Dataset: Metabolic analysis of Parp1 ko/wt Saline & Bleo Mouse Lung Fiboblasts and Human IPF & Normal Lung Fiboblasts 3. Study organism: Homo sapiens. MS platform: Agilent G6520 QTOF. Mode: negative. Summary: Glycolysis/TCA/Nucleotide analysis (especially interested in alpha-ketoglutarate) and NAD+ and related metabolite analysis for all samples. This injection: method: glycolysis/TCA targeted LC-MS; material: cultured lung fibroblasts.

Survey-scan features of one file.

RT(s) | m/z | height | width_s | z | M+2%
1859 | 608.104 | 5.7e2 | 9 | - | -
1859 | 725.507 | 5.6e2 | 25 | - | -
1859 | 365.025 | 4.7e2 | 27 | - | -
1860 | 136.935 | 8.2e2 | 34 | - | -
1860 | 171.100 | 5.7e2 | 5 | - | -
1860 | 152.931 | 5.3e2 | 11 | - | -
1860 | 858.974 | 5.1e2 | 40 | - | -
1860 | 345.087 | 4.9e2 | 14 | - | -
1861 | 1031.016 | 1.0e3 | 57 | - | -
1861 | 603.959 | 6.6e2 | 71 | - | -
1861 | 357.928 | 5.1e2 | 12 | - | -
1862 | 223.023 | 7.0e2 | 18 | - | -
1862 | 1040.326 | 5.8e2 | 10 | - | -
1862 | 380.989 | 5.0e2 | 7 | - | -
1863 | 225.080 | 6.0e2 | 7 | - | -
1863 | 138.022 | 4.9e2 | 7 | - | -
1863 | 271.082 | 4.5e2 | 13 | - | -
1864 | 130.087 | 7.2e2 | 61 | - | -
1864 | 209.931 | 7.2e2 | 10 | - | -
1864 | 250.039 | 6.2e2 | 20 | - | -
1864 | 277.048 | 5.6e2 | 5 | - | -
1864 | 709.942 | 5.5e2 | 53 | - | -
1864 | 303.231 | 5.2e2 | 20 | - | -
1865 | 417.075 | 7.6e2 | 21 | - | -
1865 | 316.064 | 5.5e2 | 23 | - | -
1865 | 332.918 | 5.2e2 | 8 | - | -
1865 | 593.975 | 4.8e2 | 26 | - | -
1866 | 152.937 | 5.9e2 | 4 | - | -
1867 | 199.167 | 8.1e2 | 19 | - | -
1867 | 757.980 | 6.3e2 | 57 | - | -
1867 | 336.895 | 6.3e2 | 13 | - | -
1867 | 211.067 | 4.6e2 | 12 | - | -
1868 | 209.067 | 7.2e2 | 46 | - | -
1869 | 909.055 | 5.5e2 | 26 | - | -
1869 | 868.003 | 4.9e2 | 8 | - | -
1870 | 305.016 | 7.9e2 | 12 | - | -
1870 | 92.928 | 5.3e2 | 9 | - | -
1870 | 345.085 | 5.1e2 | 20 | - | -
1871 | 177.038 | 7.5e2 | 24 | - | -
1871 | 199.172 | 5.9e2 | 8 | - | -
